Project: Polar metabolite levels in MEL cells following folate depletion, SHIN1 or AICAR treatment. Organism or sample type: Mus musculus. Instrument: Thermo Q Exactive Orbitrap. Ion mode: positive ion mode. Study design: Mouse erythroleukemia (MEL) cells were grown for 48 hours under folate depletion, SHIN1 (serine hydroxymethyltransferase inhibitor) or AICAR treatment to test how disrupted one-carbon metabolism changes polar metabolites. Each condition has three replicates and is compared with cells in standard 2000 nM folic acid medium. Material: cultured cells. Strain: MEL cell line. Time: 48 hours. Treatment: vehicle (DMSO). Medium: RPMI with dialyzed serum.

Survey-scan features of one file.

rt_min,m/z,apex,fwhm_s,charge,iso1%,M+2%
9.71,315.154,5.4e5,11,-,-,-
9.71,169.097,4.3e5,21,-,-,-
9.71,130.045,3.8e5,7,-,-,-
9.71,391.183,3.6e5,9,-,-,-
9.71,246.156,2.9e5,9,-,-,-
9.71,346.047,2.3e5,9,-,-,-
9.71,215.223,2.3e5,14,-,-,-
9.71,320.109,2.1e5,9,-,-,-
9.75,149.058,1.6e6,9,-,-,-
9.75,425.045,9.2e5,16,-,-,-
9.75,317.083,8.2e5,11,-,-,-
9.75,192.025,8.0e5,11,-,-,-
9.75,129.139,6.5e5,41,-,-,-
9.75,203.223,2.9e5,32,-,-,-
9.75,568.185,2.9e5,11,-,-,-
9.75,433.204,2.8e5,8,-,-,-
9.75,89.107,2.7e5,18,-,-,-
9.75,72.081,2.7e5,11,-,-,-
9.75,320.061,2.6e5,16,1,7,-
9.75,119.090,2.4e5,46,-,-,-
9.75,210.080,2.3e5,11,-,-,-
9.75,295.114,2.2e5,11,-,-,-
9.79,171.077,7.7e5,16,-,-,-
9.79,131.034,7.7e5,14,-,-,-
9.79,148.012,6.9e5,16,-,-,-
9.79,148.069,6.9e5,16,-,-,-
9.79,333.061,4.8e5,13,1,5,-
9.79,306.075,3.3e5,9,-,-,-
9.79,339.065,3.3e5,10,-,-,-
9.79,227.034,3.2e5,11,-,-,-
9.79,175.024,2.2e5,18,-,-,-
9.83,136.064,1.4e6,14,-,-,-
9.83,211.057,5.3e5,14,-,-,-
9.83,480.114,3.2e5,11,1,9,-
9.83,85.029,2.4e5,9,-,-,-
9.83,513.140,2.2e5,7,-,-,-
9.86,222.030,1.6e6,16,-,-,-
9.86,353.109,1.3e6,9,1,10,-
9.86,389.122,9.3e5,10,1,4,-
9.86,98.984,6.9e5,16,-,-,-
9.86,353.097,3.6e5,8,-,-,-
9.86,410.093,3.5e5,15,-,-,-
9.86,144.983,3.0e5,96,-,-,-
9.86,153.071,2.9e5,11,-,-,-
9.86,428.109,2.3e5,10,1,11,-
9.90,184.006,1.4e6,16,-,-,-
9.90,184.085,1.4e6,16,-,-,-
9.90,184.090,8.1e5,16,-,-,-
9.90,263.050,7.3e5,21,-,-,-
9.90,184.057,6.9e5,16,-,-,-
9.90,86.096,5.9e5,18,-,-,-
9.90,284.033,4.6e5,17,-,-,-
9.90,427.120,4.1e5,18,1,28,-
9.90,176.103,3.7e5,27,-,-,-
9.94,395.162,1.4e6,14,-,-,-
9.94,286.069,4.1e5,9,-,-,-
9.94,560.079,4.0e5,14,-,-,-
9.94,184.098,3.7e5,11,-,-,-
9.94,490.177,2.7e5,7,1,6,-
9.94,366.025,2.7e5,13,1,7,-
9.96,345.106,4.5e5,11,1,6,-
9.98,340.028,1.5e6,24,1,11,7
9.98,398.083,9.3e5,10,1,12,2
9.98,88.039,8.8e5,11,-,-,-
9.98,184.048,4.6e5,9,-,-,-
9.98,304.060,4.3e5,9,1,5,-
9.98,229.082,3.1e5,9,-,-,-
9.98,184.043,2.6e5,7,-,-,-
9.98,357.123,2.4e5,10,-,-,-
10.00,435.101,3.8e5,13,1,17,26
10.00,336.140,3.7e5,11,1,7,-
10.00,358.123,3.5e5,9,1,8,-
10.00,371.119,2.7e5,14,-,-,-
10.02,263.087,1.1e6,11,1,12,-
10.02,116.034,7.9e5,11,-,-,-
10.02,166.062,7.7e5,14,-,-,-
10.02,184.092,5.9e5,9,-,-,-
10.02,280.103,5.5e5,10,1,4,-
10.02,152.072,4.4e5,11,-,-,-
10.02,219.098,3.6e5,11,-,-,-
10.02,74.024,3.5e5,16,-,-,-
10.02,125.071,2.3e5,62,-,-,-
10.02,419.082,2.2e5,11,-,-,-
10.04,274.069,7.3e5,10,1,15,-
10.06,324.093,6.4e5,11,1,11,-
10.06,381.080,5.2e5,13,1,19,-
10.06,306.082,5.1e5,15,1,15,-
10.06,175.024,5.1e5,71,-,-,-
10.06,188.176,4.8e5,48,-,-,-
10.06,210.035,3.4e5,16,-,-,-
10.06,215.223,2.5e5,14,-,-,-
10.06,259.113,2.5e5,8,-,-,-
10.07,361.103,2.9e5,9,1,6,-
10.09,166.064,1.2e6,21,-,-,-
10.09,360.150,9.1e5,25,-,-,-
10.09,339.121,6.5e5,15,1,19,-
10.09,511.117,5.5e5,9,1,17,3
10.09,450.118,4.6e5,11,1,23,-
10.09,192.068,3.8e5,21,-,-,-
10.09,72.081,2.7e5,18,-,-,-
10.09,271.104,2.4e5,13,-,-,-
10.09,157.170,2.2e5,53,-,-,-
10.13,270.045,1.4e6,21,-,-,-
10.13,166.065,1.1e6,9,-,-,-
10.13,277.151,1.1e6,11,1,12,-
10.13,158.165,7.1e5,69,-,-,-
10.13,450.020,4.6e5,11,1,24,-
10.13,291.130,3.2e5,8,-,-,-
10.13,245.234,2.8e5,25,-,-,-
10.13,287.159,2.7e5,11,-,-,-
10.13,244.049,2.5e5,21,-,-,-
10.17,184.085,4.5e5,9,-,-,-
10.17,310.113,4.4e5,10,1,24,-
10.17,166.129,4.0e5,16,-,-,-
10.17,361.052,3.9e5,10,-,-,-
10.17,166.061,3.2e5,23,-,-,-
10.17,181.083,2.6e5,11,-,-,-
10.17,468.017,2.4e5,11,1,16,6
10.21,259.093,1.9e6,10,1,12,-
10.21,205.082,1.5e6,16,1,10,-
10.21,773.153,1.2e6,11,1,23,-
10.21,215.016,1.1e6,14,-,-,-
10.21,489.115,1.1e6,10,1,14,2
10.21,256.095,7.8e5,26,-,-,-
10.21,377.159,4.8e5,15,1,14,2
10.21,262.567,4.4e5,11,-,-,-
10.21,574.146,3.7e5,11,-,-,-
10.21,269.049,3.4e5,22,-,-,-
10.21,348.071,3.2e5,25,1,20,-
10.21,273.120,3.1e5,10,-,-,-
10.21,121.069,2.7e5,23,-,-,-
10.21,72.044,2.3e5,21,-,-,-
10.21,249.108,2.3e5,25,-,-,-
10.21,491.033,2.2e5,13,1,36,-
10.21,89.107,2.2e5,21,-,-,-
10.23,315.059,2.5e5,11,-,-,-
10.25,625.116,7.7e5,14,1,19,-
10.25,167.068,7.5e5,21,-,-,-
10.25,422.037,7.0e5,13,1,9,2
10.25,210.061,5.8e5,32,-,-,-
10.25,166.083,3.5e5,23,-,-,-
10.25,166.016,3.3e5,16,-,-,-
10.27,405.010,7.8e5,11,1,16,-
10.28,138.055,1.9e6,14,1,9,-
10.28,630.072,1.5e6,16,1,22,-
10.28,166.065,8.8e5,12,-,-,-
10.28,168.066,4.2e5,16,-,-,-
10.28,224.077,3.9e5,16,-,-,-
10.28,652.053,3.3e5,14,-,-,-
10.28,112.051,3.1e5,23,-,-,-
10.28,163.060,3.1e5,25,-,-,-
10.28,263.573,2.1e5,7,-,-,-
10.32,324.059,1.2e6,12,1,10,-
10.32,615.155,1.2e6,14,1,25,-
10.32,302.087,9.8e5,22,1,12,-
10.32,144.066,7.7e5,18,-,-,-
10.32,343.124,6.9e5,24,1,14,-
10.32,164.129,6.3e5,39,-,-,-
10.32,325.113,5.3e5,18,-,-,-
10.32,274.092,4.2e5,10,-,-,-
10.32,171.005,3.6e5,12,-,-,-
10.32,205.046,2.7e5,16,-,-,-
10.32,323.109,2.7e5,28,-,-,-
10.32,292.103,2.6e5,14,-,-,-
10.32,126.055,2.5e5,25,-,-,-
10.32,128.071,2.2e5,51,-,-,-
10.34,260.053,1.7e6,9,1,5,-
10.36,235.093,5.8e5,30,-,-,-
10.36,231.061,5.2e5,12,-,-,-
10.36,215.067,5.1e5,12,-,-,-
10.36,356.130,4.4e5,18,1,11,-
10.36,215.055,2.4e5,12,-,-,-
10.38,294.102,3.4e5,12,-,-,-
10.40,276.119,9.0e5,13,1,11,1
10.40,201.051,5.8e5,16,-,-,-
10.40,233.066,5.4e5,12,-,-,-
10.40,250.051,2.7e5,43,-,-,-
10.40,282.035,2.3e5,9,-,-,-
10.44,155.045,5.7e5,14,-,-,-
10.44,241.031,5.3e5,12,-,-,-
10.44,216.051,5.1e5,21,-,-,-
10.44,258.120,4.6e5,13,-,-,-
10.44,192.051,4.2e5,60,-,-,-
10.44,336.093,3.8e5,22,-,-,-
10.44,221.113,2.8e5,30,-,-,-
10.44,184.083,2.3e5,21,-,-,-
10.44,360.114,2.2e5,28,-,-,-
10.44,229.022,2.2e5,12,-,-,-
10.48,213.048,8.2e5,14,-,-,-
10.48,428.177,3.4e5,12,1,19,-
10.48,271.028,3.1e5,12,-,-,-
10.48,192.087,3.0e5,32,-,-,-
10.48,251.041,2.7e5,10,-,-,-
10.52,187.072,4.2e5,14,-,-,-
10.52,206.066,3.4e5,16,-,-,-
10.52,127.050,3.4e5,138,-,-,-
10.52,868.139,2.9e5,14,1,34,-
10.52,207.098,2.5e5,46,-,-,-
10.52,275.087,2.1e5,28,-,-,-
10.53,349.055,9.8e5,12,1,11,-
